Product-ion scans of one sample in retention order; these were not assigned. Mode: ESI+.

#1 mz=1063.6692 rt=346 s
mass_to_charge <- c(104.106, 184.072, 483.245, 496.338, 518.317, 520.338, 521.341, 542.320, 543.322, 544.337, 545.340, 566.322, 568.337, 1063.673)
int <- c(40, 76, 22, 19, 13, 98, 29, 60, 16, 100, 28, 12, 23, 18)

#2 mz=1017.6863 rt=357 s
mass_to_charge <- c(104.106, 184.072, 185.075, 459.249, 478.329, 496.338, 497.341, 498.343, 518.321, 519.323, 520.329, 522.353, 523.358, 1017.693)
int <- c(17, 100, 6, 11, 4, 66, 17, 3, 30, 11, 5, 40, 13, 7)

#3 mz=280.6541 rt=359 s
mass_to_charge <- c(104.109, 105.112, 124.999, 163.023, 181.030, 184.075, 185.079, 190.960, 198.971, 216.967, 228.978, 240.093, 241.090, 258.039)
int <- c(14, 9, 22, 8, 11, 100, 9, 17, 8, 19, 18, 26, 9, 8)

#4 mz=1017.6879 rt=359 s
mass_to_charge <- c(104.107, 184.073, 185.076, 459.249, 460.252, 496.339, 497.343, 518.321, 519.323, 520.320, 522.356, 523.356, 544.346, 1017.681)
int <- c(41, 100, 8, 24, 11, 69, 18, 64, 24, 7, 43, 14, 6, 7)

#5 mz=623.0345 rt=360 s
mass_to_charge <- c(331.954, 351.957, 393.969, 413.973, 415.968, 455.986, 457.982, 475.995, 477.989, 478.980, 540.005, 541.012, 558.012, 623.030)
int <- c(15, 9, 19, 13, 9, 21, 8, 20, 36, 7, 100, 11, 28, 80)

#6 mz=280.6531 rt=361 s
mass_to_charge <- c(104.108, 112.989, 124.998, 130.999, 149.012, 167.024, 181.028, 184.072, 190.963, 192.956, 216.980, 228.977, 240.098, 244.020)
int <- c(28, 9, 10, 11, 14, 13, 10, 100, 10, 9, 37, 25, 16, 8)

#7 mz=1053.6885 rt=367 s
mass_to_charge <- c(104.107, 184.075, 473.262, 474.269, 485.260, 522.345, 532.333, 533.340, 534.342, 542.334, 544.335, 545.337, 546.345, 1053.676)
int <- c(58, 14, 36, 9, 28, 13, 75, 18, 6, 5, 100, 26, 7, 7)

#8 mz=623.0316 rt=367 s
mass_to_charge <- c(289.942, 331.951, 351.958, 393.967, 413.970, 415.970, 455.987, 457.983, 475.992, 477.990, 540.006, 541.014, 558.017, 623.035)
int <- c(10, 14, 11, 22, 10, 16, 18, 9, 25, 38, 100, 11, 33, 95)

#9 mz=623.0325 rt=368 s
mass_to_charge <- c(289.946, 331.952, 351.959, 393.929, 393.968, 413.979, 415.970, 455.986, 475.993, 477.990, 540.004, 541.007, 558.017, 623.033)
int <- c(8, 12, 13, 8, 18, 19, 15, 22, 23, 46, 100, 12, 24, 83)

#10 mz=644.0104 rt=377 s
mass_to_charge <- c(95.086, 184.071, 190.940, 249.153, 317.199, 319.157, 337.212, 341.296, 343.232, 349.232, 350.239, 357.221, 463.217, 465.221)
int <- c(5, 9, 4, 4, 8, 4, 4, 12, 4, 100, 17, 4, 4, 4)

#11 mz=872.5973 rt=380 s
mass_to_charge <- c(104.105, 146.981, 184.077, 341.309, 485.272, 487.175, 487.278, 488.290, 544.338, 546.352, 547.351, 548.325, 548.359, 549.335)
int <- c(15, 42, 6, 17, 7, 6, 91, 26, 5, 100, 20, 4, 6, 4)

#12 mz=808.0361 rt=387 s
mass_to_charge <- c(104.105, 105.109, 184.074, 487.280, 488.281, 524.367, 546.350, 547.354, 548.354)
int <- c(27, 3, 2, 32, 8, 3, 100, 29, 7)

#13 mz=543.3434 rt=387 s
mass_to_charge <- c(104.106, 146.981, 184.073, 341.303, 443.256, 485.263, 487.277, 488.281, 506.355)
int <- c(33, 13, 3, 13, 2, 3, 100, 10, 3)

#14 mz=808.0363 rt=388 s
mass_to_charge <- c(104.105, 105.110, 184.072, 487.199, 487.279, 488.239, 488.281, 506.362, 524.370, 544.322, 546.230, 546.351, 547.353, 548.359)
int <- c(46, 4, 5, 5, 38, 3, 9, 2, 5, 3, 3, 100, 31, 9)

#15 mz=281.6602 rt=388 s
mass_to_charge <- c(104.110, 124.993, 149.022, 150.019, 184.041, 184.073, 185.075, 190.961, 198.968, 216.973, 228.977, 240.091, 244.033, 246.990)
int <- c(7, 9, 16, 8, 10, 100, 9, 8, 6, 14, 22, 6, 12, 9)

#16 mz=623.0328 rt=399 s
mass_to_charge <- c(331.953, 351.961, 373.966, 393.969, 413.978, 415.973, 455.987, 457.979, 475.994, 477.988, 540.006, 541.006, 558.012, 623.030)
int <- c(12, 8, 9, 20, 15, 17, 19, 8, 25, 40, 100, 12, 30, 90)

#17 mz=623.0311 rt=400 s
mass_to_charge <- c(331.956, 351.963, 393.970, 395.964, 413.978, 415.976, 455.987, 457.983, 475.994, 477.987, 540.007, 541.003, 558.018, 623.033)
int <- c(10, 8, 17, 6, 10, 15, 20, 9, 25, 38, 100, 9, 33, 82)

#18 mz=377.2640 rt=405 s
mass_to_charge <- c(111.119, 134.996, 186.154, 198.154, 316.231, 333.190, 335.185, 335.218, 336.231, 367.222, 377.265)
int <- c(3, 3, 3, 5, 3, 3, 6, 22, 4, 4, 100)

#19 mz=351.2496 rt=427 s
mass_to_charge <- c(124.995, 150.037, 184.074, 192.137, 235.130, 235.166, 236.139, 249.151, 263.131, 264.266, 265.274, 293.214, 310.284, 349.185)
int <- c(7, 6, 17, 7, 100, 8, 7, 9, 6, 16, 6, 13, 7, 5)

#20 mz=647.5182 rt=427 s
mass_to_charge <- c(216.928, 235.110, 235.137, 317.205, 331.219, 332.193, 332.226, 333.241, 334.242, 335.152, 335.252, 336.258, 337.067, 337.253)
int <- c(4, 3, 4, 4, 21, 5, 18, 66, 19, 5, 100, 24, 4, 6)

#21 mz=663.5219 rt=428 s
mass_to_charge <- c(184.071, 191.140, 235.128, 249.146, 263.166, 331.223, 332.224, 333.239, 334.216, 334.236, 335.252, 336.253, 351.248, 352.251)
int <- c(9, 13, 40, 15, 9, 33, 15, 65, 8, 12, 100, 26, 32, 11)

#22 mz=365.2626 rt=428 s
mass_to_charge <- c(109.104, 158.953, 205.144, 215.180, 299.127, 363.175, 363.251, 365.268)
int <- c(6, 6, 6, 6, 6, 9, 19, 100)

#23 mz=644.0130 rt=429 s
mass_to_charge <- c(134.998, 184.070, 221.108, 247.126, 279.228, 331.218, 332.221, 333.177, 333.236, 333.749, 334.240, 335.256, 373.237, 644.008)
int <- c(6, 8, 4, 5, 3, 41, 10, 12, 100, 4, 26, 18, 3, 11)

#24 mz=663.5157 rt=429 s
mass_to_charge <- c(184.070, 200.950, 221.112, 235.129, 331.224, 332.222, 333.173, 333.241, 334.241, 335.199, 335.250, 336.252, 351.248, 352.250)
int <- c(6, 4, 24, 14, 13, 15, 4, 100, 21, 4, 42, 8, 22, 9)

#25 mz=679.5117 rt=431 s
mass_to_charge <- c(177.125, 184.074, 221.115, 222.121, 235.113, 235.134, 333.238, 349.212, 351.248, 352.257, 355.228, 365.268, 366.272, 375.256)
int <- c(15, 12, 100, 18, 10, 20, 10, 10, 61, 12, 10, 16, 11, 12)

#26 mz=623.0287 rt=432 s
mass_to_charge <- c(289.941, 331.953, 351.959, 393.966, 413.975, 415.974, 455.988, 457.985, 475.994, 477.990, 540.008, 541.011, 558.016, 623.033)
int <- c(7, 19, 12, 26, 15, 14, 20, 8, 27, 45, 88, 14, 29, 100)

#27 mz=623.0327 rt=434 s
mass_to_charge <- c(289.942, 331.953, 351.960, 393.974, 413.976, 415.976, 455.990, 457.971, 475.992, 477.986, 540.006, 541.014, 558.020, 623.030)
int <- c(8, 9, 10, 22, 10, 15, 20, 8, 22, 44, 98, 15, 26, 100)

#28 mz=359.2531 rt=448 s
mass_to_charge <- c(176.143, 206.997, 301.191, 317.072, 317.208, 318.208, 351.198, 359.253)
int <- c(3, 3, 3, 3, 22, 3, 2, 100)

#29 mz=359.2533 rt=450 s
mass_to_charge <- c(301.189, 301.213, 317.208, 318.205, 319.203, 357.242, 359.252)
int <- c(3, 3, 21, 6, 2, 2, 100)

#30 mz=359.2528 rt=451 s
mass_to_charge <- c(105.066, 115.064, 133.100, 147.104, 176.222, 184.076, 263.239, 301.203, 317.144, 317.216, 318.214, 331.212, 359.252)
int <- c(3, 2, 2, 2, 2, 4, 2, 2, 2, 15, 4, 2, 100)

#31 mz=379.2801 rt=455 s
mass_to_charge <- c(159.005, 174.992, 179.103, 208.143, 249.147, 250.150, 263.160, 264.165, 277.169, 291.187, 296.254, 319.212, 339.168, 355.206)
int <- c(8, 8, 7, 6, 100, 13, 45, 11, 8, 6, 9, 7, 7, 8)

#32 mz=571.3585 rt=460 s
mass_to_charge <- c(104.107, 125.094, 142.937, 188.097, 279.123, 512.490, 527.359, 528.373, 569.341, 569.403, 571.357)
int <- c(2, 2, 5, 2, 11, 2, 5, 3, 2, 7, 100)

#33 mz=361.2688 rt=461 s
mass_to_charge <- c(98.100, 301.139, 319.219, 320.229, 339.221, 349.659, 359.253, 361.270)
int <- c(2, 2, 18, 3, 2, 2, 2, 100)

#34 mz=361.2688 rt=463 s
mass_to_charge <- c(105.037, 319.221, 320.170, 320.223, 361.269)
int <- c(2, 37, 2, 3, 100)

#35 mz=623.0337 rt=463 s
mass_to_charge <- c(287.943, 331.953, 351.965, 393.971, 413.979, 415.970, 455.988, 457.985, 475.992, 477.989, 540.008, 541.013, 558.022, 623.032)
int <- c(11, 13, 10, 43, 17, 14, 19, 10, 26, 44, 97, 13, 34, 100)

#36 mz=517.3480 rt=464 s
mass_to_charge <- c(165.084, 184.075, 219.137, 261.145, 262.151, 275.159, 303.185, 318.211, 319.214, 331.226, 332.229, 404.254, 459.240, 517.344)
int <- c(14, 19, 15, 100, 30, 14, 11, 14, 9, 10, 9, 12, 13, 73)

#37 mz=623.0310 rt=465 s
mass_to_charge <- c(331.949, 333.947, 351.961, 393.972, 413.971, 415.970, 455.987, 457.978, 475.991, 477.988, 540.007, 541.010, 558.014, 623.035)
int <- c(10, 9, 13, 21, 20, 17, 18, 13, 30, 29, 96, 14, 41, 100)

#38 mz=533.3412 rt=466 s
mass_to_charge <- c(135.004, 190.923, 200.933, 200.953, 225.108, 226.112, 277.220, 281.877, 331.224, 332.190, 332.227, 463.177, 531.363, 533.338)
int <- c(11, 5, 5, 5, 100, 18, 6, 5, 67, 6, 10, 5, 6, 46)

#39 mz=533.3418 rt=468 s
mass_to_charge <- c(105.070, 147.122, 190.920, 200.957, 225.109, 226.111, 260.147, 260.948, 262.225, 327.223, 331.175, 331.222, 332.221, 533.347)
int <- c(5, 4, 4, 6, 100, 17, 5, 4, 5, 5, 6, 57, 5, 48)

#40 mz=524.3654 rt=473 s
mass_to_charge <- c(104.107, 106.107, 124.996, 183.998, 184.031, 184.071, 185.072, 200.942, 258.099, 264.969, 278.129, 341.296, 521.380, 522.541)
int <- c(22, 3, 6, 3, 5, 100, 14, 5, 3, 3, 3, 4, 3, 3)

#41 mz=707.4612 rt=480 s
mass_to_charge <- c(184.073, 185.077, 209.114, 210.114, 235.130, 263.137, 265.140, 293.135, 349.236, 363.284, 364.286, 365.230, 704.490, 705.520)
int <- c(100, 6, 38, 10, 4, 4, 11, 6, 4, 13, 6, 3, 10, 5)

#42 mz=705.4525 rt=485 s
mass_to_charge <- c(184.072, 185.076, 186.076, 209.115, 210.114, 226.950, 263.124, 264.119, 265.135, 266.153)
int <- c(100, 7, 2, 40, 4, 3, 14, 3, 3, 3)

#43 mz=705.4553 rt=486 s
mass_to_charge <- c(184.073, 185.073, 209.115, 210.121, 226.948, 235.130, 263.127, 264.135, 265.135)
int <- c(100, 6, 39, 5, 3, 2, 14, 4, 2)

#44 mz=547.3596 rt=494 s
mass_to_charge <- c(184.077, 193.118, 235.134, 249.135, 252.871, 253.040, 253.104, 254.109, 255.106, 263.166, 341.303, 407.260, 487.237, 487.280)
int <- c(3, 2, 5, 3, 4, 4, 100, 21, 3, 3, 2, 2, 4, 2)

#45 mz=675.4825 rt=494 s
mass_to_charge <- c(184.070, 200.952, 209.115, 226.959, 233.147, 261.147, 262.141, 265.139, 333.245, 336.928, 365.229, 519.351, 575.400, 675.492)
int <- c(40, 40, 43, 12, 11, 100, 15, 27, 8, 11, 9, 14, 23, 14)

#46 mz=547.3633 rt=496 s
mass_to_charge <- c(146.980, 151.043, 216.924, 225.074, 226.953, 253.008, 253.103, 254.103, 255.118, 263.163, 279.162, 294.860, 318.253, 487.266)
int <- c(7, 3, 4, 4, 3, 4, 100, 16, 5, 6, 3, 5, 3, 4)

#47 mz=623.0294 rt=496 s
mass_to_charge <- c(331.951, 351.963, 353.956, 393.971, 413.972, 415.972, 455.987, 457.980, 475.987, 477.990, 479.004, 540.007, 558.014, 623.031)
int <- c(8, 9, 11, 26, 22, 16, 14, 8, 13, 40, 9, 100, 20, 61)

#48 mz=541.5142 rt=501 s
mass_to_charge <- c(103.074, 117.085, 131.108, 135.012, 153.129, 200.952, 220.959, 256.271, 264.276, 271.261, 272.217, 272.264, 273.246, 312.282)
int <- c(6, 4, 4, 3, 4, 14, 3, 3, 5, 100, 5, 24, 3, 3)

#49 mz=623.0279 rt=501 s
mass_to_charge <- c(289.948, 331.955, 351.956, 393.967, 413.974, 415.969, 455.969, 457.977, 475.992, 477.986, 540.006, 540.995, 558.015, 623.031)
int <- c(14, 15, 11, 20, 16, 17, 14, 9, 25, 34, 87, 9, 28, 100)

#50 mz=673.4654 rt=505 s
mass_to_charge <- c(184.072, 200.954, 209.113, 221.116, 235.130, 261.146, 262.143, 264.131, 265.141, 295.152, 333.237, 363.215, 377.193, 671.460)
int <- c(20, 62, 91, 18, 100, 95, 18, 60, 62, 36, 24, 25, 18, 33)

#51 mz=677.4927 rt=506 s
mass_to_charge <- c(200.948, 209.113, 210.115, 221.114, 235.129, 236.134, 263.164, 265.139, 266.149, 295.156, 333.237, 335.244, 336.928, 365.227)
int <- c(26, 100, 14, 30, 83, 19, 15, 62, 11, 12, 15, 15, 14, 32)

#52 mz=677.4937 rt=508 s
mass_to_charge <- c(200.951, 209.112, 210.118, 221.114, 222.117, 235.130, 248.140, 249.144, 265.139, 266.146, 295.149, 333.234, 335.252, 365.226)
int <- c(42, 88, 12, 100, 11, 88, 24, 19, 97, 16, 17, 24, 23, 38)

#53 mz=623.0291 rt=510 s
mass_to_charge <- c(289.944, 290.919, 351.954, 373.965, 393.968, 413.976, 415.970, 455.985, 475.984, 477.988, 540.001, 541.005, 558.012, 623.028)
int <- c(11, 11, 13, 11, 20, 27, 14, 26, 35, 40, 100, 23, 68, 80)

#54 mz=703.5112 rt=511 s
mass_to_charge <- c(184.032, 184.073, 185.068, 195.097, 209.102, 226.952, 236.132, 237.144, 261.144, 265.138, 277.137, 289.180, 293.165, 303.157)
int <- c(5, 100, 5, 4, 8, 19, 4, 8, 12, 6, 4, 14, 9, 4)

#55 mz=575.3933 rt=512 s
mass_to_charge <- c(155.066, 200.955, 208.114, 221.076, 253.101, 254.108, 263.157, 267.118, 281.035, 281.068, 281.137, 282.143, 283.137, 573.480)
int <- c(3, 3, 3, 3, 100, 13, 3, 3, 3, 3, 75, 8, 5, 6)

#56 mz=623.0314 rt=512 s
mass_to_charge <- c(226.949, 331.944, 333.941, 373.962, 393.964, 413.986, 415.966, 455.983, 475.998, 477.989, 540.003, 540.998, 558.026, 623.031)
int <- c(11, 22, 8, 9, 27, 16, 16, 21, 17, 46, 100, 12, 23, 95)

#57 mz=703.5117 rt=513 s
mass_to_charge <- c(158.965, 184.030, 184.072, 209.119, 226.913, 226.951, 233.118, 237.142, 261.145, 262.148, 289.174, 290.175, 293.160, 393.258)
int <- c(9, 8, 100, 12, 6, 26, 6, 10, 24, 8, 20, 7, 7, 5)

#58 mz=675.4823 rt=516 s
mass_to_charge <- c(200.949, 209.113, 210.117, 221.115, 235.130, 236.131, 249.143, 263.124, 264.135, 295.149, 333.239, 335.255, 363.206, 365.228)
int <- c(18, 100, 13, 56, 54, 8, 10, 18, 35, 42, 13, 7, 11, 11)

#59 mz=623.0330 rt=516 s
mass_to_charge <- c(216.926, 264.266, 351.950, 393.963, 413.971, 415.982, 416.945, 455.984, 457.989, 475.994, 477.986, 540.005, 558.015, 623.028)
int <- c(13, 10, 11, 12, 15, 13, 10, 19, 12, 23, 39, 69, 38, 100)

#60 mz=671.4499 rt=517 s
mass_to_charge <- c(195.099, 200.955, 209.114, 221.110, 235.128, 263.129, 264.134, 333.235, 335.207, 363.205, 485.322, 486.328, 571.365, 572.350)
int <- c(21, 18, 100, 49, 56, 21, 76, 24, 19, 22, 49, 30, 95, 28)

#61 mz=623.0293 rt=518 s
mass_to_charge <- c(125.990, 226.952, 289.943, 317.210, 393.970, 455.957, 455.996, 475.997, 477.991, 478.977, 540.008, 541.008, 558.016, 623.031)
int <- c(13, 21, 13, 16, 29, 12, 16, 21, 55, 13, 89, 14, 32, 100)

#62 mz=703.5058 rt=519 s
mass_to_charge <- c(184.074, 209.118, 226.954, 235.130, 237.145, 261.143, 263.162, 264.267, 265.134, 289.176, 293.176, 295.149, 323.184, 361.278)
int <- c(100, 15, 41, 17, 68, 18, 18, 19, 14, 40, 20, 14, 21, 15)

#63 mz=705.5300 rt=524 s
mass_to_charge <- c(184.074, 209.113, 221.116, 226.949, 235.127, 237.146, 249.147, 250.152, 263.163, 265.137, 277.172, 293.175, 365.225, 393.250)
int <- c(100, 59, 34, 46, 41, 38, 31, 14, 58, 39, 16, 50, 16, 20)

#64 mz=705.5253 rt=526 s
mass_to_charge <- c(184.072, 200.948, 209.117, 221.116, 226.954, 235.132, 237.145, 248.140, 249.146, 263.162, 265.136, 276.169, 293.170, 361.266)
int <- c(100, 24, 89, 54, 27, 35, 56, 43, 81, 59, 47, 17, 30, 27)

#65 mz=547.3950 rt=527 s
mass_to_charge <- c(109.102, 111.120, 184.884, 189.025, 190.921, 225.106, 226.098, 253.143, 254.146, 294.861, 317.239, 345.266, 545.357, 545.392)
int <- c(6, 5, 7, 5, 8, 100, 10, 60, 14, 5, 5, 5, 6, 5)

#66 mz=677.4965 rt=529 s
mass_to_charge <- c(195.099, 200.952, 209.112, 221.111, 235.130, 237.115, 261.143, 264.140, 264.268, 270.975, 281.132, 293.138, 295.155, 336.923)
int <- c(7, 100, 34, 10, 12, 8, 7, 19, 9, 10, 7, 11, 9, 12)

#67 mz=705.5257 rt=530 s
mass_to_charge <- c(184.072, 200.952, 209.116, 221.115, 226.951, 235.129, 237.145, 249.147, 263.160, 265.143, 292.159, 295.150, 323.182, 361.263)
int <- c(61, 20, 56, 38, 81, 59, 61, 78, 84, 26, 34, 100, 36, 32)

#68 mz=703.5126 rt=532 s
mass_to_charge <- c(184.074, 209.114, 221.115, 226.948, 235.128, 237.146, 249.146, 263.131, 263.159, 264.137, 292.161, 295.149, 305.207, 323.182)
int <- c(42, 94, 31, 78, 53, 100, 56, 32, 68, 21, 28, 31, 16, 39)

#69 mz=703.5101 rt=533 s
mass_to_charge <- c(158.968, 184.074, 209.115, 221.110, 226.950, 235.132, 237.145, 249.145, 250.144, 263.157, 264.136, 292.163, 295.153, 323.182)
int <- c(33, 69, 73, 37, 98, 61, 90, 67, 25, 89, 100, 100, 52, 25)

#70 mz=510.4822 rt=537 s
mass_to_charge <- c(224.237, 228.236, 236.237, 237.244, 252.268, 254.244, 264.268, 265.248, 265.275, 282.278, 284.315, 508.476, 508.516, 508.589)
int <- c(12, 7, 47, 12, 7, 12, 100, 8, 13, 11, 5, 5, 6, 24)

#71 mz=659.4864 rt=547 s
mass_to_charge <- c(200.955, 209.112, 216.919, 221.104, 222.115, 235.130, 251.129, 263.126, 263.162, 277.141, 291.154, 333.242, 349.247, 377.267)
int <- c(16, 15, 22, 18, 17, 100, 18, 67, 19, 31, 17, 30, 14, 29)

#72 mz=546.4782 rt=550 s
mass_to_charge <- c(129.987, 158.951, 176.063, 205.044, 206.887, 216.922, 226.880, 231.898, 235.138, 252.881, 264.261, 546.485)
int <- c(6, 12, 12, 5, 7, 9, 6, 6, 8, 13, 6, 100)

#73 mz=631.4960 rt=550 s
mass_to_charge <- c(135.003, 158.964, 190.914, 200.951, 216.927, 226.952, 235.131, 249.128, 294.935, 346.200, 349.228, 629.412, 629.477, 631.495)
int <- c(9, 34, 11, 12, 12, 100, 8, 9, 8, 11, 27, 16, 19, 54)

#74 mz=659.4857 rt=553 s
mass_to_charge <- c(179.066, 209.115, 221.114, 222.113, 235.129, 236.131, 261.144, 263.124, 277.136, 333.240, 347.210, 349.224, 377.261, 657.501)
int <- c(13, 39, 58, 12, 100, 16, 14, 28, 48, 21, 24, 22, 20, 23)

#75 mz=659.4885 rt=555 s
mass_to_charge <- c(209.116, 221.114, 235.129, 236.134, 237.146, 261.146, 263.123, 277.142, 277.172, 291.150, 347.219, 349.227, 377.262, 657.503)
int <- c(38, 63, 100, 16, 17, 19, 13, 37, 14, 13, 30, 14, 44, 20)

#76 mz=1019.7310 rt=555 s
mass_to_charge <- c(209.113, 210.120, 221.114, 235.131, 248.133, 263.124, 264.132, 265.137, 266.142, 293.137, 295.150, 333.244, 365.229, 367.247)
int <- c(100, 16, 34, 37, 11, 18, 24, 67, 16, 12, 43, 12, 38, 14)

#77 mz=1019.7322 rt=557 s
mass_to_charge <- c(209.116, 210.118, 221.114, 235.134, 248.138, 263.119, 264.129, 265.141, 266.148, 293.144, 295.150, 349.236, 365.223, 366.228)
int <- c(100, 15, 36, 44, 13, 17, 18, 69, 16, 12, 39, 12, 37, 10)

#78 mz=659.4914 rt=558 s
mass_to_charge <- c(189.090, 209.108, 221.115, 235.128, 236.138, 251.123, 261.144, 275.122, 276.133, 331.224, 345.202, 349.230, 377.254, 657.465)
int <- c(21, 16, 15, 86, 19, 24, 16, 100, 18, 14, 20, 18, 30, 18)

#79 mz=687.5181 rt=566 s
mass_to_charge <- c(221.112, 235.128, 249.146, 263.125, 263.163, 277.136, 291.156, 305.173, 361.274, 560.498, 561.499, 562.517, 685.436, 687.516)
int <- c(18, 57, 46, 67, 100, 16, 48, 32, 11, 65, 30, 12, 15, 13)

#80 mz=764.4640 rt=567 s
mass_to_charge <- c(158.964, 164.922, 184.070, 216.918, 218.923, 226.951, 260.951, 352.901, 354.902, 560.496, 561.440, 561.500, 698.633, 699.631)
int <- c(94, 13, 27, 26, 26, 100, 8, 8, 10, 31, 11, 22, 26, 8)

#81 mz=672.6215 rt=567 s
mass_to_charge <- c(133.036, 135.005, 189.083, 200.945, 226.942, 235.135, 292.279, 292.302, 363.237, 377.275, 560.478, 669.438, 669.480, 672.628)
int <- c(7, 7, 6, 16, 6, 7, 10, 13, 6, 6, 6, 6, 12, 100)

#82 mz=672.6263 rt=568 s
mass_to_charge <- c(135.000, 158.959, 200.955, 206.891, 216.902, 216.919, 226.948, 264.266, 272.022, 281.054, 331.215, 390.291, 669.508, 672.623)
int <- c(5, 3, 24, 5, 4, 5, 6, 10, 3, 3, 4, 4, 5, 100)

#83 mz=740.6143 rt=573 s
mass_to_charge <- c(158.958, 200.950, 216.918, 226.950, 272.023, 274.895, 336.931, 672.622, 673.409, 673.495, 673.625, 674.514, 674.566, 674.634)
int <- c(3, 6, 4, 7, 2, 3, 2, 100, 3, 3, 35, 3, 2, 11)

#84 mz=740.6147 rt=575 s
mass_to_charge <- c(200.951, 216.924, 226.950, 270.987, 273.165, 336.921, 604.544, 672.410, 672.476, 672.626, 673.625, 674.638, 675.637)
int <- c(10, 5, 8, 4, 2, 4, 2, 3, 4, 100, 52, 12, 2)

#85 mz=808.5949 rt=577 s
mass_to_charge <- c(146.980, 184.070, 216.926, 226.935, 260.945, 270.990, 333.016, 345.212, 672.486, 672.628, 673.494, 673.628, 674.638, 747.479)
int <- c(4, 8, 10, 5, 3, 4, 3, 4, 5, 100, 5, 56, 14, 4)

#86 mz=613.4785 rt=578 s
mass_to_charge <- c(135.004, 216.922, 226.953, 283.202, 283.256, 329.214, 331.147, 331.221, 332.191, 332.227, 333.224, 350.277, 359.241, 360.257)
int <- c(3, 9, 7, 2, 4, 2, 2, 100, 7, 10, 4, 3, 3, 2)

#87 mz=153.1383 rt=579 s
mass_to_charge <- c(96.079, 98.093, 125.108, 153.140)
int <- c(10, 5, 6, 100)

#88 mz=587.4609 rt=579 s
mass_to_charge <- c(209.119, 226.944, 244.979, 322.197, 322.236, 331.160, 331.219, 332.186, 332.226, 333.214, 529.384, 585.324, 585.447, 587.458)
int <- c(7, 5, 4, 4, 14, 9, 100, 6, 19, 7, 6, 7, 56, 75)

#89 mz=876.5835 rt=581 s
mass_to_charge <- c(158.963, 162.052, 200.943, 216.931, 226.951, 270.978, 317.242, 336.924, 613.494, 672.492, 672.627, 673.581, 673.628, 810.600)
int <- c(99, 9, 10, 10, 100, 12, 10, 15, 14, 8, 36, 9, 14, 9)

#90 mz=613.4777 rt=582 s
mass_to_charge <- c(135.005, 209.113, 216.924, 331.141, 331.222, 332.224, 613.477)
int <- c(3, 5, 3, 3, 100, 19, 76)

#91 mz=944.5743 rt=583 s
mass_to_charge <- c(158.963, 200.953, 216.917, 226.951, 227.947, 270.962, 294.937, 336.937, 361.258, 472.900, 672.624, 673.599, 780.567, 879.758)
int <- c(39, 11, 6, 100, 5, 6, 8, 4, 4, 5, 21, 6, 5, 7)

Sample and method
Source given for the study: animalia
Instrument: maXis
Preparation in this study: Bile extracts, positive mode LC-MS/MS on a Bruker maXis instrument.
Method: positive mode LC-MS/MS, maXis
Material: bile
Title: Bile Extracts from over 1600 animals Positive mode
